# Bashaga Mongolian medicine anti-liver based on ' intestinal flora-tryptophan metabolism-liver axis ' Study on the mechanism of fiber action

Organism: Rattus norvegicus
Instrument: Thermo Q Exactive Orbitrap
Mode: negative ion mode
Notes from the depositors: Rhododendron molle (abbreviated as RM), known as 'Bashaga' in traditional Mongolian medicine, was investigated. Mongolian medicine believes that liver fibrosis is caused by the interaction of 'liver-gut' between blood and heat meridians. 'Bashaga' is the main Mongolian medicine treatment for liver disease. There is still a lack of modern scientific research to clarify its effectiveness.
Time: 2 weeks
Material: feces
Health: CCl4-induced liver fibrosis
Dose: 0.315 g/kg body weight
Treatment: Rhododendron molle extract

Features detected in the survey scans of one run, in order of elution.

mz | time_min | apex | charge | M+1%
301.1080 | 4.06 | 5.3e5 | - | -
523.3272 | 4.06 | 4.5e5 | 1 | 36
569.2784 | 4.06 | 4.3e5 | - | -
363.2383 | 4.06 | 3.1e5 | - | -
635.2602 | 4.06 | 2.9e5 | - | -
413.2548 | 4.06 | 2.7e5 | - | -
555.2246 | 4.06 | 2.5e5 | - | -
393.2644 | 4.06 | 2.3e5 | - | -
407.2073 | 4.06 | 1.9e5 | - | -
419.3125 | 4.06 | 1.8e5 | - | -
484.2548 | 4.06 | 1.6e5 | - | -
287.0956 | 4.06 | 1.3e5 | - | -
417.2280 | 4.06 | 1.0e5 | - | -
509.3116 | 4.10 | 6.0e5 | - | -
409.2593 | 4.10 | 5.4e5 | - | -
309.1342 | 4.10 | 4.8e5 | - | -
369.2279 | 4.10 | 4.7e5 | - | -
455.1385 | 4.10 | 4.4e5 | - | -
607.3134 | 4.10 | 4.3e5 | - | -
379.2488 | 4.10 | 3.8e5 | - | -
183.1017 | 4.10 | 3.7e5 | - | -
435.2054 | 4.10 | 3.5e5 | - | -
609.3293 | 4.10 | 3.3e5 | - | -
443.1739 | 4.10 | 2.8e5 | - | -
255.1599 | 4.10 | 2.7e5 | - | -
603.3203 | 4.10 | 2.7e5 | - | -
811.3166 | 4.10 | 2.6e5 | - | -
329.1968 | 4.10 | 2.5e5 | - | -
469.1167 | 4.10 | 2.0e5 | - | -
459.2059 | 4.10 | 1.9e5 | - | -
467.2109 | 4.10 | 1.8e5 | - | -
599.2887 | 4.10 | 1.8e5 | - | -
355.2124 | 4.10 | 1.7e5 | - | -
597.1973 | 4.10 | 1.6e5 | - | -
438.2708 | 4.10 | 1.6e5 | - | -
371.1528 | 4.10 | 1.5e5 | - | -
542.2966 | 4.10 | 1.3e5 | - | -
397.2593 | 4.10 | 1.2e5 | - | -
573.3095 | 4.10 | 1.2e5 | - | -
449.1847 | 4.13 | 4.9e5 | - | -
371.2550 | 4.13 | 4.4e5 | - | -
521.3118 | 4.13 | 4.0e5 | - | -
401.2541 | 4.13 | 3.5e5 | - | -
411.2061 | 4.13 | 3.5e5 | - | -
376.1037 | 4.13 | 3.4e5 | - | -
288.0512 | 4.13 | 3.4e5 | - | -
295.1548 | 4.13 | 3.4e5 | - | -
877.3659 | 4.13 | 2.9e5 | - | -
407.2441 | 4.13 | 2.9e5 | - | -
571.3480 | 4.13 | 1.5e5 | - | -
245.0850 | 4.13 | 1.5e5 | - | -
436.2549 | 4.13 | 1.5e5 | - | -
329.1424 | 4.13 | 1.5e5 | - | -
597.2729 | 4.13 | 1.3e5 | - | -
240.0745 | 4.13 | 1.1e5 | - | -
411.1479 | 4.13 | 1.1e5 | - | -
551.2675 | 4.17 | 4.0e5 | - | -
239.0920 | 4.17 | 3.8e5 | - | -
249.1125 | 4.17 | 3.1e5 | - | -
316.1347 | 4.17 | 1.5e5 | - | -
307.1190 | 4.17 | 1.2e5 | - | -
497.2212 | 4.17 | 1.2e5 | - | -
490.2886 | 4.17 | 1.0e5 | - | -
236.0720 | 4.17 | 9.3e4 | - | -
213.1125 | 4.20 | 4.4e5 | - | -
543.2634 | 4.20 | 4.0e5 | - | -
544.2546 | 4.20 | 3.1e5 | - | -
565.2474 | 4.20 | 3.1e5 | - | -
269.1756 | 4.20 | 2.8e5 | - | -
303.1711 | 4.20 | 2.4e5 | - | -
461.2506 | 4.20 | 1.6e5 | - | -
509.2571 | 4.20 | 1.1e5 | - | -
433.2589 | 4.24 | 5.4e5 | 1 | 25
611.3443 | 4.24 | 5.2e5 | 1 | 43
498.2893 | 4.24 | 4.4e5 | 1 | 50
491.2632 | 4.24 | 4.3e5 | - | -
459.2515 | 4.24 | 4.2e5 | - | -
393.2279 | 4.24 | 3.3e5 | - | -
399.1843 | 4.24 | 2.7e5 | - | -
831.5612 | 4.24 | 2.5e5 | - | -
445.3280 | 4.24 | 2.4e5 | - | -
511.2734 | 4.24 | 2.4e5 | - | -
539.3586 | 4.24 | 2.3e5 | - | -
417.2492 | 4.24 | 2.2e5 | - | -
247.1007 | 4.24 | 2.2e5 | - | -
360.1447 | 4.24 | 2.1e5 | - | -
496.2737 | 4.24 | 1.9e5 | 1 | 50
399.1477 | 4.24 | 1.9e5 | - | -
492.3049 | 4.24 | 1.6e5 | - | -
567.1872 | 4.24 | 1.5e5 | - | -
499.2372 | 4.24 | 1.4e5 | - | -
415.2336 | 4.24 | 1.3e5 | - | -
370.2312 | 4.24 | 1.1e5 | - | -
535.3276 | 4.28 | 5.0e5 | 1 | 35
435.2745 | 4.28 | 4.0e5 | 1 | 28
449.2539 | 4.28 | 4.0e5 | - | -
477.2855 | 4.28 | 3.6e5 | 1 | 38
525.3431 | 4.28 | 3.1e5 | - | -
408.2237 | 4.28 | 3.0e5 | - | -
421.2262 | 4.28 | 2.5e5 | - | -
